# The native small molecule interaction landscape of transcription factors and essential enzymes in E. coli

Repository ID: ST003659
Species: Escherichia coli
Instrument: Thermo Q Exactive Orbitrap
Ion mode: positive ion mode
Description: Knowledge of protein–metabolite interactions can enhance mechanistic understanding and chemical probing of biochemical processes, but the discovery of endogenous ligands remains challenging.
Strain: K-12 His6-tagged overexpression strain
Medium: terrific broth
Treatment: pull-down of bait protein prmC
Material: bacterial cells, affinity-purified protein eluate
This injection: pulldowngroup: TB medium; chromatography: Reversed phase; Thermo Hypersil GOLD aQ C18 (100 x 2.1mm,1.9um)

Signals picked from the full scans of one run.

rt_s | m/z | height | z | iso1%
525 | 405.277 | 4.4e5 | - | -
525 | 249.253 | 3.3e5 | - | -
525 | 781.569 | 2.0e5 | - | -
526 | 518.311 | 2.4e5 | - | -
527 | 235.330 | 9.4e5 | - | -
528 | 121.130 | 2.9e5 | - | -
528 | 240.222 | 2.4e5 | - | -
529 | 238.246 | 6.1e5 | - | -
529 | 118.225 | 3.3e5 | - | -
529 | 164.143 | 2.9e5 | - | -
529 | 258.217 | 2.9e5 | - | -
532 | 738.424 | 3.0e7 | 1 | 44
532 | 754.419 | 3.0e7 | 1 | 43
533 | 503.399 | 7.3e5 | - | -
535 | 235.144 | 1.0e6 | - | -
535 | 172.132 | 3.8e5 | - | -
535 | 421.272 | 3.6e5 | - | -
535 | 544.457 | 2.4e5 | - | -
536 | 118.090 | 1.3e6 | - | -
536 | 562.431 | 8.4e5 | - | -
537 | 576.447 | 4.7e5 | - | -
539 | 307.258 | 2.1e5 | - | -
540 | 118.087 | 1.4e6 | - | -
542 | 503.387 | 6.3e5 | 1 | 38
546 | 199.216 | 2.1e5 | - | -
548 | 118.157 | 2.0e6 | - | -
548 | 487.392 | 2.1e5 | - | -
549 | 238.246 | 7.4e5 | - | -
549 | 502.413 | 2.2e5 | - | -
549 | 560.452 | 2.1e5 | - | -
555 | 120.132 | 1.6e5 | - | -
556 | 235.330 | 9.9e5 | - | -
556 | 166.086 | 2.9e5 | - | -
557 | 235.336 | 8.3e5 | - | -
557 | 118.020 | 3.0e5 | - | -
559 | 118.088 | 1.8e6 | - | -
559 | 533.397 | 1.8e6 | - | -
559 | 516.315 | 6.1e5 | - | -
559 | 118.152 | 3.6e5 | - | -
561 | 118.087 | 9.1e5 | - | -
562 | 156.078 | 2.1e6 | - | -
562 | 121.130 | 3.3e5 | - | -
562 | 278.251 | 3.0e5 | - | -
562 | 164.143 | 1.9e5 | - | -
562 | 544.457 | 1.9e5 | - | -
563 | 140.104 | 1.4e6 | - | -
563 | 548.416 | 7.6e5 | - | -
564 | 238.246 | 5.6e5 | - | -
566 | 118.093 | 3.9e5 | - | -
571 | 502.412 | 2.2e5 | - | -
572 | 118.160 | 3.3e5 | - | -
573 | 173.165 | 1.9e5 | - | -
575 | 118.089 | 1.6e6 | - | -
575 | 156.078 | 1.2e6 | - | -
575 | 235.336 | 9.4e5 | - | -
577 | 1294.904 | 2.4e6 | 1 | 89
577 | 1278.909 | 1.6e6 | 1 | 72
579 | 121.130 | 2.0e5 | - | -
580 | 155.154 | 2.2e5 | - | -
581 | 118.156 | 1.6e6 | - | -
583 | 118.020 | 2.5e5 | - | -
583 | 560.452 | 1.8e5 | - | -
584 | 313.320 | 1.3e6 | 1 | 27
585 | 118.155 | 9.5e5 | - | -
585 | 736.592 | 4.4e5 | - | -
585 | 118.225 | 2.3e5 | - | -
588 | 199.216 | 1.8e5 | - | -
590 | 118.164 | 2.1e5 | - | -
591 | 121.130 | 2.1e5 | - | -
591 | 764.573 | 1.8e5 | - | -
593 | 140.104 | 2.4e6 | - | -
593 | 156.078 | 1.9e6 | - | -
593 | 141.138 | 2.5e5 | - | -
